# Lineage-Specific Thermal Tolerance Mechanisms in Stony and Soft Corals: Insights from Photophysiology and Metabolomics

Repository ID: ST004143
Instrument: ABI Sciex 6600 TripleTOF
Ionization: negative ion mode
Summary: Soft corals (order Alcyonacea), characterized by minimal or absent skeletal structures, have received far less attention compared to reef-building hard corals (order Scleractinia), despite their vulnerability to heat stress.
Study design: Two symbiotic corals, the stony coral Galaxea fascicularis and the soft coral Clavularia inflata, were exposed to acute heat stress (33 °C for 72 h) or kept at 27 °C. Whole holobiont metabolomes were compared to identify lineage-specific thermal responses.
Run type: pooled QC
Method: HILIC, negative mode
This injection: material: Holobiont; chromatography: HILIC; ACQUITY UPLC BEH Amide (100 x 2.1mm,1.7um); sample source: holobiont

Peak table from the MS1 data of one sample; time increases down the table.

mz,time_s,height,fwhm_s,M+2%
449.086,48,6.4e3,3,-
239.067,48,4.3e4,6,-
215.055,48,4.2e4,4,-
258.231,48,2.9e4,3,-
267.098,48,2.7e4,4,-
350.007,48,2.4e4,3,-
267.233,48,2.3e4,4,-
581.210,48,2.2e4,3,-
348.010,48,2.0e4,3,-
201.040,48,1.6e4,5,-
300.265,48,1.4e4,3,-
640.334,48,1.3e4,3,-
507.081,48,1.2e4,3,-
248.140,48,1.1e4,3,-
505.081,48,1.1e4,3,-
310.103,48,9.7e3,5,-
472.267,48,9.6e3,3,-
440.246,48,8.8e3,3,-
442.261,48,5.0e3,4,-
365.112,49,1.4e4,5,-
142.050,49,1.4e4,5,-
447.037,49,1.3e4,3,-
296.078,50,2.6e4,5,-
475.034,50,1.8e4,5,-
254.426,50,1.6e4,3,-
444.040,50,1.5e4,5,-
330.108,50,1.1e4,6,-
433.009,50,7.9e3,6,-
462.293,50,7.6e3,4,-
257.059,50,6.7e3,4,-
464.165,50,5.4e3,3,-
431.008,50,7.0e3,7,-
621.199,50,5.9e3,3,-
416.247,50,5.8e3,4,-
248.188,50,3.7e3,43,-
418.264,50,3.2e3,4,-
574.214,51,3.7e4,3,-
767.476,51,3.2e4,3,-
655.444,51,3.1e4,4,-
795.503,51,2.3e4,3,-
511.291,51,2.2e4,3,-
349.238,51,1.9e4,2,-
590.205,51,1.4e4,13,-
312.082,51,1.1e4,3,-
260.052,51,1.1e4,3,-
344.232,51,9.9e3,4,-
537.305,51,9.4e3,4,-
233.036,51,9.0e3,4,-
232.044,51,7.6e3,6,-
295.096,51,6.3e3,5,-
332.161,51,5.3e3,4,-
597.058,51,5.2e3,6,-
839.499,51,4.0e3,4,-
184.025,51,3.5e3,4,-
823.394,52,4.2e4,3,-
273.186,52,3.5e4,3,-
809.463,52,3.0e4,3,-
808.467,52,2.7e4,3,-
627.413,52,2.4e4,4,-
338.005,52,1.6e4,3,-
197.057,52,1.5e4,2,-
336.008,52,1.5e4,3,-
332.039,52,1.5e4,4,-
445.175,52,1.5e4,3,-
446.039,52,1.5e4,6,-
443.176,52,1.2e4,7,-
206.990,52,1.2e4,11,-
292.133,52,1.2e4,4,-
341.049,52,1.0e4,3,-
366.195,52,1.0e4,5,-
343.048,52,9.4e3,3,-
216.052,52,8.6e3,3,-
657.457,52,8.1e3,3,-
537.011,52,7.3e3,3,-
536.186,52,7.2e3,11,-
860.480,52,3.6e3,6,-
306.688,52,3.1e3,5,-
456.075,52,2.9e4,6,105
905.599,52,2.3e4,4,-
344.088,52,1.5e4,8,-
390.154,52,1.4e4,9,-
547.229,52,8.7e3,10,-
185.012,52,6.5e3,12,-
293.211,52,5.1e3,8,-
904.585,52,5.1e3,3,-
245.763,52,5.0e3,4,-
403.260,52,5.0e3,3,-
629.427,52,4.1e3,3,-
81.365,52,3.7e3,9,-
79.361,52,3.0e3,9,-
877.564,53,4.2e4,4,24
589.199,53,3.3e4,11,-
477.047,53,3.2e4,13,-
281.997,53,1.6e4,9,-
778.537,53,1.4e4,4,-
271.985,53,8.1e3,14,-
834.455,53,6.5e3,4,-
297.222,53,4.9e3,3,-
241.767,53,4.3e3,10,-
249.078,53,3.4e3,4,-
